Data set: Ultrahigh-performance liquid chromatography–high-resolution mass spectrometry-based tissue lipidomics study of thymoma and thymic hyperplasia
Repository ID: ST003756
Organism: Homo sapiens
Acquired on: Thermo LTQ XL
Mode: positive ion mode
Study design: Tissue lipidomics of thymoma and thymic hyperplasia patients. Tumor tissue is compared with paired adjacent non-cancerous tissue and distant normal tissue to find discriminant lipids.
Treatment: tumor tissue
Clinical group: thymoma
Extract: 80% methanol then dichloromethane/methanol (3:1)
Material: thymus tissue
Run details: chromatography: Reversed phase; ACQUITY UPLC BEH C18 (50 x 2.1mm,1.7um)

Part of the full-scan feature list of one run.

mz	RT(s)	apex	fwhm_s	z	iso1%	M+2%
111.091	7	8.8e4	5	-	-	-
118.086	11	7.7e4	13	-	-	-
118.086	21	1.0e5	10	-	-	-
111.091	21	1.0e5	12	-	-	-
174.160	21	8.0e4	8	-	-	-
384.347	27	7.8e4	5	1	14	-
1034.563	27	5.5e4	4	-	-	-
958.520	27	1.5e4	5	-	-	-
146.117	30	7.7e4	5	-	-	-
218.138	30	2.6e4	7	-	-	-
158.967	31	7.1e4	7	-	-	-
150.112	31	5.3e4	4	-	-	-
103.131	31	5.0e4	5	-	-	-
160.133	31	4.5e4	4	-	-	-
265.111	31	2.8e4	5	-	-	-
158.970	31	2.7e4	6	-	-	-
203.149	31	2.4e4	6	-	-	-
232.153	31	2.1e4	4	-	-	-
332.838	31	1.9e4	5	-	-	-
368.876	31	1.8e4	5	-	-	-
241.154	31	1.7e4	4	-	-	-
342.867	31	1.6e4	5	-	-	-
488.869	32	1.1e5	4	-	-	-
354.893	32	9.4e4	5	-	-	-
286.906	32	9.1e4	5	-	-	-
148.935	32	8.1e4	6	-	-	-
306.263	32	7.8e4	4	-	-	-
437.233	32	7.0e4	4	-	-	-
172.094	32	6.5e4	4	-	-	-
498.898	32	5.6e4	4	-	-	-
409.180	32	5.1e4	6	-	-	-
317.240	32	4.9e4	4	-	-	-
624.843	32	4.8e4	4	-	-	-
198.862	32	4.6e4	4	-	-	-
305.959	32	4.4e4	5	-	-	-
410.853	32	4.3e4	5	-	-	-
412.850	32	3.8e4	4	-	-	-
546.827	32	3.6e4	5	-	-	-
682.802	32	3.4e4	4	-	-	-
202.179	32	3.4e4	5	-	-	-
388.252	32	3.3e4	7	-	-	-
490.866	32	3.2e4	6	-	-	-
206.893	32	3.1e4	6	-	-	-
481.259	32	3.0e4	5	-	-	-
468.811	32	2.9e4	4	-	-	-
432.277	32	2.7e4	7	-	-	-
514.871	32	2.6e4	4	-	-	-
478.841	32	2.5e4	4	-	-	-
291.069	32	2.5e4	6	-	-	-
437.239	32	2.2e4	4	-	-	-
436.856	32	2.1e4	8	-	-	-
702.859	32	2.0e4	4	-	-	-
144.101	32	1.9e4	7	-	-	-
208.891	32	1.7e4	7	-	-	-
604.786	32	1.7e4	4	-	-	-
227.944	32	1.6e4	4	-	-	-
124.086	32	1.5e4	7	-	-	-
150.932	32	1.5e4	6	-	-	-
422.880	32	1.5e4	4	-	-	-
287.244	32	1.3e4	6	-	-	-
378.899	33	9.6e4	5	-	-	-
235.180	33	8.8e4	5	-	-	-
566.884	33	7.9e4	4	-	-	-
370.867	33	7.2e4	4	-	-	-
218.919	33	6.6e4	5	-	-	-
196.861	33	6.6e4	4	-	-	-
365.155	33	6.0e4	6	-	-	-
229.154	33	5.6e4	6	-	-	-
420.883	33	5.6e4	5	-	-	-
268.105	33	5.6e4	3	-	-	-
320.217	33	4.8e4	5	-	-	-
556.855	33	4.6e4	4	-	-	-
140.903	33	4.2e4	7	-	-	-
582.859	33	4.2e4	4	-	-	-
173.078	33	3.9e4	4	-	-	-
344.226	33	3.9e4	7	-	-	-
504.844	33	3.8e4	5	-	-	-
198.733	33	3.8e4	9	-	-	-
640.817	33	3.8e4	4	-	-	-
152.021	33	3.5e4	4	-	-	-
634.872	33	3.3e4	4	-	-	-
429.208	33	3.0e4	4	-	-	-
140.068	33	3.0e4	6	-	-	-
212.117	33	3.0e4	4	-	-	-
198.740	33	2.9e4	6	-	-	-
453.207	33	2.9e4	4	-	-	-
289.161	33	2.9e4	5	-	-	-
231.119	33	2.6e4	4	-	-	-
234.893	33	2.3e4	4	-	-	-
327.014	33	2.3e4	5	-	-	-
393.214	33	2.2e4	5	-	-	-
606.783	33	2.1e4	4	-	-	-
965.711	33	2.1e4	3	-	-	-
497.233	33	2.1e4	6	-	-	-
426.828	33	2.0e4	6	-	-	-
246.169	33	2.0e4	5	-	-	-
157.170	33	2.0e4	5	-	-	-
470.808	33	1.9e4	5	-	-	-
564.798	33	1.9e4	4	-	-	-
185.959	33	1.8e4	4	-	-	-
476.303	33	1.6e4	6	-	-	-
315.337	33	1.4e4	3	-	-	-
506.840	33	1.4e4	4	-	-	-
494.816	33	1.3e4	5	-	-	-
1111.639	33	1.2e4	12	-	-	-
155.079	34	9.8e4	3	-	-	-
232.896	34	8.8e4	6	-	-	-
290.211	34	7.7e4	5	-	-	-
276.878	34	6.2e4	6	-	-	-
127.122	34	5.2e4	5	-	-	-
182.081	34	4.8e4	11	-	-	-
191.040	34	4.6e4	7	-	-	-
123.971	34	4.6e4	6	-	-	-
105.103	34	4.6e4	5	-	-	-
321.130	34	3.8e4	5	-	-	-
246.123	34	3.7e4	5	-	-	-
290.854	34	3.7e4	5	-	-	-
277.104	34	3.6e4	5	-	-	-
292.852	34	3.0e4	4	-	-	-
169.058	34	2.7e4	7	-	-	-
572.829	34	2.3e4	4	-	-	-
326.886	34	2.2e4	5	-	-	-
302.880	34	2.1e4	5	-	-	-
300.200	34	2.0e4	6	-	-	-
341.221	34	1.9e4	5	-	-	-
618.056	34	1.8e4	3	-	-	-
241.431	34	1.7e4	4	-	-	-
462.859	34	1.5e4	4	-	-	-
256.175	34	1.5e4	9	-	-	-
269.087	34	1.5e4	8	-	-	-
500.236	35	8.9e4	3	-	-	-
742.354	35	8.5e4	4	1	38	-
300.883	35	8.3e4	7	-	-	-
133.097	35	8.2e4	4	-	-	-
148.003	35	6.6e4	8	-	-	-
123.055	35	6.0e4	6	-	-	-
399.137	35	4.3e4	4	-	-	-
215.125	35	4.2e4	4	-	-	-
169.076	35	3.8e4	4	-	-	-
198.738	35	3.6e4	8	-	-	-
190.911	35	3.4e4	6	-	-	-
112.895	35	3.2e4	6	-	-	-
176.936	35	3.2e4	7	-	-	-
518.272	35	1.9e4	5	-	-	-
316.857	35	1.5e4	5	-	-	-
150.013	35	1.1e4	4	-	-	-
498.257	35	1.1e5	4	1	22	-
795.331	35	9.5e4	4	1	42	-
135.002	35	9.1e4	4	-	-	-
150.058	35	7.8e4	7	-	-	-
105.041	35	7.3e4	6	-	-	-
120.065	35	6.4e4	7	-	-	-
196.864	35	6.2e4	11	-	-	-
770.385	35	6.0e4	3	-	-	-
334.294	35	4.8e4	6	-	-	-
790.376	35	4.6e4	4	-	-	-
475.277	35	4.6e4	4	-	-	-
545.363	35	3.6e4	3	-	-	-
126.102	35	3.2e4	6	-	-	-
331.208	35	3.0e4	6	-	-	-
130.086	35	3.0e4	8	-	-	-
154.058	35	2.6e4	6	-	-	-
205.096	35	2.4e4	14	-	-	-
192.024	35	2.1e4	9	-	-	-
143.048	35	1.9e4	8	-	-	-
186.148	35	1.8e4	6	-	-	-
248.870	35	1.6e4	4	-	-	-
196.942	35	1.4e4	15	-	-	-
258.899	35	1.2e4	4	-	-	-
164.909	35	1.1e4	6	-	-	-
526.288	36	9.5e4	9	1	24	-
150.058	36	6.2e4	10	-	-	-
528.268	36	3.4e4	5	-	-	-
106.049	36	2.8e4	11	-	-	-
133.060	36	2.4e4	11	-	-	-
260.258	36	1.9e4	6	-	-	-
214.180	36	1.7e4	4	-	-	-
130.049	36	1.6e4	13	-	-	-
545.135	36	1.4e4	6	-	-	-
551.273	36	1.4e4	4	-	-	-
477.147	36	1.3e4	4	-	-	-
274.299	37	8.7e4	8	2	29	-
340.281	37	5.3e4	4	-	-	-
283.741	37	5.0e4	14	-	-	-
546.303	37	2.8e4	5	-	-	-
794.962	37	2.7e4	10	-	-	-
530.272	37	2.5e4	7	-	-	-
228.195	37	2.2e4	5	-	-	-
428.333	37	1.6e4	7	-	-	-
532.287	37	1.5e4	7	-	-	-
504.256	37	1.4e4	6	-	-	-
1142.279	37	1.2e4	7	-	-	-
818.407	38	9.1e4	6	1	53	-
384.307	38	8.0e4	5	-	-	-
198.744	38	3.7e4	10	-	-	-
404.220	38	3.5e4	5	-	-	-
438.202	38	3.3e4	6	-	-	-
754.482	38	3.2e4	5	1	56	-
406.351	38	3.0e4	6	-	-	-
108.060	38	2.1e4	7	-	-	-
197.100	38	1.9e4	14	-	-	-
540.304	38	1.8e4	7	-	-	-
242.211	38	1.7e4	7	-	-	-
273.037	38	1.4e4	6	-	-	-
315.332	38	1.2e4	8	-	-	-
503.308	39	4.4e4	9	-	-	-
275.290	39	4.0e4	7	-	-	-
852.411	39	3.8e4	3	-	-	-
616.416	39	3.7e4	5	1	53	-
460.283	39	3.6e4	8	-	-	-
518.319	39	3.0e4	8	-	-	-
404.192	39	2.7e4	7	-	-	-
274.710	39	2.6e4	6	-	-	-
437.183	39	2.3e4	4	-	-	-
275.254	39	2.2e4	5	-	-	-
437.207	39	2.0e4	6	-	-	-
478.318	39	1.7e4	6	-	-	-
274.781	39	1.6e4	3	-	-	-
275.269	40	1.0e5	6	-	-	-
244.263	40	5.0e4	7	-	-	-
273.493	40	4.5e4	12	-	-	-
732.500	40	2.9e4	5	-	-	-
274.778	40	2.2e4	5	-	-	-
274.706	40	2.2e4	4	-	-	-
573.165	40	2.1e4	6	-	-	-
274.499	40	1.8e4	6	-	-	-
196.782	40	1.8e4	15	-	-	-
244.227	40	1.6e4	6	-	-	-
272.960	40	1.5e4	6	-	-	-
314.268	40	1.4e4	10	-	-	-
405.216	40	1.3e4	11	-	-	-
241.426	40	1.1e4	11	-	-	-
275.262	41	5.1e4	5	3	31	-
555.524	41	5.1e4	6	1	33	-
198.741	41	3.6e4	8	-	-	-
518.284	41	2.3e4	7	-	-	-
560.332	41	2.2e4	6	-	-	-
718.500	41	2.1e4	3	-	-	-
156.076	41	2.0e4	9	-	-	-
291.242	41	2.0e4	7	-	-	-
256.256	41	1.5e4	5	-	-	-
112.266	41	1.4e4	4	-	-	-
200.237	42	8.3e4	5	-	-	-
274.242	42	6.4e4	7	-	-	-
614.438	42	2.2e4	4	-	-	-
540.267	42	1.9e4	6	-	-	-
170.066	42	1.8e4	10	-	-	-
516.269	42	1.5e4	8	-	-	-
310.237	42	1.4e4	8	-	-	-
274.787	42	1.2e4	5	-	-	-
488.298	42	1.1e5	11	1	27	-
113.107	42	5.0e4	8	-	-	-
686.459	42	3.2e4	5	-	-	-
186.221	42	3.1e4	6	-	-	-
214.252	42	2.8e4	6	-	-	-
156.076	42	2.7e4	9	-	-	-
177.033	42	1.7e4	11	-	-	-
546.313	42	1.6e4	9	-	-	-
528.304	42	1.5e4	6	-	-	-
198.749	42	1.3e4	4	-	-	-
145.169	42	1.3e4	6	-	-	-
288.289	43	6.7e4	5	1	20	-
174.160	43	2.3e4	7	-	-	-
294.242	44	7.7e4	6	1	13	-
278.247	44	6.1e4	7	-	-	-
684.160	44	5.4e4	5	1	28	-
111.091	44	4.5e4	7	-	-	-
126.021	44	3.7e4	10	-	-	-
450.202	44	2.3e4	4	-	-	-
316.224	44	2.1e4	6	-	-	-
305.257	44	1.6e4	5	-	-	-
268.228	44	1.5e4	4	-	-	-
294.206	44	1.5e4	4	-	-	-
362.924	44	1.1e4	4	-	-	-
356.184	45	4.2e4	6	-	-	-
614.178	45	2.5e4	4	1	37	-
442.256	45	2.3e4	4	-	-	-
676.230	45	1.7e4	4	-	-	-
716.507	45	1.6e4	4	-	-	-
270.243	45	1.4e4	6	-	-	-
246.124	45	1.3e4	6	-	-	-
284.909	45	1.2e4	4	-	-	-
664.459	45	1.0e4	4	-	-	-
275.211	46	6.9e4	5	1	15	-
218.211	46	5.8e4	6	-	-	-
314.341	46	4.2e4	4	-	-	-
522.256	46	3.7e4	5	-	-	-
643.281	46	3.4e4	4	-	-	-
339.300	46	2.9e4	5	-	-	-
376.320	46	2.3e4	4	-	-	-
572.434	46	1.7e4	5	-	-	-
498.257	46	1.5e4	4	-	-	-
631.160	46	1.5e4	5	-	-	-
632.169	46	1.4e4	4	-	-	-
242.284	46	1.3e4	4	-	-	-
397.199	46	1.2e4	7	-	-	-
143.048	46	1.1e4	6	-	-	-
664.157	46	9.9e3	14	-	-	-
258.279	47	8.3e4	4	-	-	-
576.407	47	6.1e4	5	1	26	-
638.327	47	5.8e4	5	1	37	-
328.356	47	3.5e4	5	-	-	-
537.337	47	3.3e4	5	1	41	-
546.280	47	2.8e4	5	-	-	-
411.091	47	2.4e4	4	-	-	-
590.319	47	2.3e4	4	-	-	-
115.122	47	2.2e4	12	-	-	-
528.407	47	2.2e4	5	-	-	-
597.337	47	2.2e4	5	-	-	-
620.433	47	2.0e4	6	-	-	-
369.346	47	1.9e4	4	-	-	-
301.141	47	1.8e4	5	-	-	-
286.273	47	1.3e4	5	-	-	-
315.300	47	1.1e4	4	-	-	-
718.528	47	1.1e4	4	-	-	-
159.027	47	1.0e4	6	-	-	-
434.247	47	9.9e3	8	-	-	-
334.214	48	1.1e5	4	1	13	-
468.307	48	8.3e4	5	1	16	-
279.159	48	6.4e4	6	-	-	-
509.285	48	4.8e4	5	1	41	-
476.274	48	4.5e4	5	-	-	-
472.361	48	3.6e4	4	-	-	-
440.356	48	2.7e4	5	-	-	-
427.066	48	2.6e4	5	-	-	-
392.314	48	2.3e4	4	-	-	-
390.109	48	2.3e4	4	-	-	-
484.382	48	2.1e4	5	-	-	-
766.527	48	1.2e4	5	-	-	-
506.250	48	1.2e4	4	-	-	-
406.137	49	9.5e4	4	-	-	-
465.260	49	5.2e4	6	1	23	-
361.234	49	4.4e4	4	-	-	-
428.335	49	4.2e4	4	-	-	-
421.233	49	4.1e4	4	-	-	-
172.115	49	2.7e4	5	-	-	-
336.229	49	2.5e4	7	-	-	-
396.331	49	2.0e4	4	-	-	-
398.325	49	2.0e4	6	-	-	-
321.148	49	1.7e4	4	-	-	-
354.335	49	1.6e4	4	-	-	-
391.107	49	1.6e4	5	-	-	-
408.134	49	1.2e4	4	-	-	-
678.209	49	1.2e4	17	-	-	-
198.733	49	1.1e4	15	-	-	-
502.268	50	9.5e4	5	1	51	-
546.254	50	9.3e4	5	1	22	-
424.341	50	7.8e4	4	1	20	-
582.293	50	6.6e4	6	1	25	-
1069.620	50	6.1e4	5	1	53	-
1087.670	50	4.6e4	4	1	50	-
1067.602	50	4.1e4	4	1	54	-
650.133	50	3.2e4	6	-	-	-
1049.556	50	2.8e4	5	1	83	-
558.293	50	1.8e4	8	-	-	-
516.306	50	1.8e4	4	-	-	-
1047.537	50	1.7e4	5	-	-	-
562.229	50	1.7e4	6	-	-	-
958.540	50	1.3e4	4	-	-	-
352.304	50	1.2e4	5	-	-	-
542.320	50	1.1e5	7	1	29	79
540.247	50	9.9e4	6	1	22	-
452.275	50	5.3e4	5	-	-	-
196.864	50	4.9e4	11	-	-	-
590.423	50	4.4e4	4	1	29	-
198.740	50	3.7e4	8	-	-	-
1063.667	50	3.3e4	4	1	80	-
526.321	50	3.2e4	6	1	52	-
284.294	50	2.9e4	8	-	-	-
634.449	50	2.8e4	6	1	40	-
678.476	50	2.5e4	4	1	66	-
722.502	50	2.4e4	6	-	-	-
136.086	50	2.2e4	6	-	-	-
429.191	50	2.1e4	9	-	-	-
1054.592	50	2.1e4	6	-	-	-
1043.606	50	1.9e4	5	-	-	-
308.294	50	1.7e4	4	-	-	-
484.280	50	1.6e4	5	-	-	-
995.605	50	1.6e4	4	-	-	-
655.378	50	1.4e4	4	-	-	-
276.232	50	1.3e4	5	-	-	-
361.252	50	1.3e4	9	-	-	-
1071.636	51	8.4e4	6	1	45	-
111.622	51	8.2e4	4	-	-	-
546.397	51	5.8e4	5	-	-	-
324.289	51	4.8e4	6	-	-	-
125.574	51	4.6e4	6	-	-	-
1051.574	51	4.4e4	7	1	58	-
418.388	51	4.1e4	5	1	25	-
361.272	51	2.4e4	6	1	33	-
528.284	51	2.1e4	5	-	-	-
308.279	51	2.0e4	5	-	-	-
484.275	51	1.7e4	6	-	-	-
503.373	51	1.6e4	4	-	-	-
611.352	51	1.5e4	4	-	-	-
528.344	51	1.4e4	5	-	-	-
125.825	51	1.2e4	4	-	-	-
618.042	51	1.2e4	12	-	-	-
342.372	52	5.8e4	5	-	-	-
1055.604	52	4.3e4	6	1	59	-
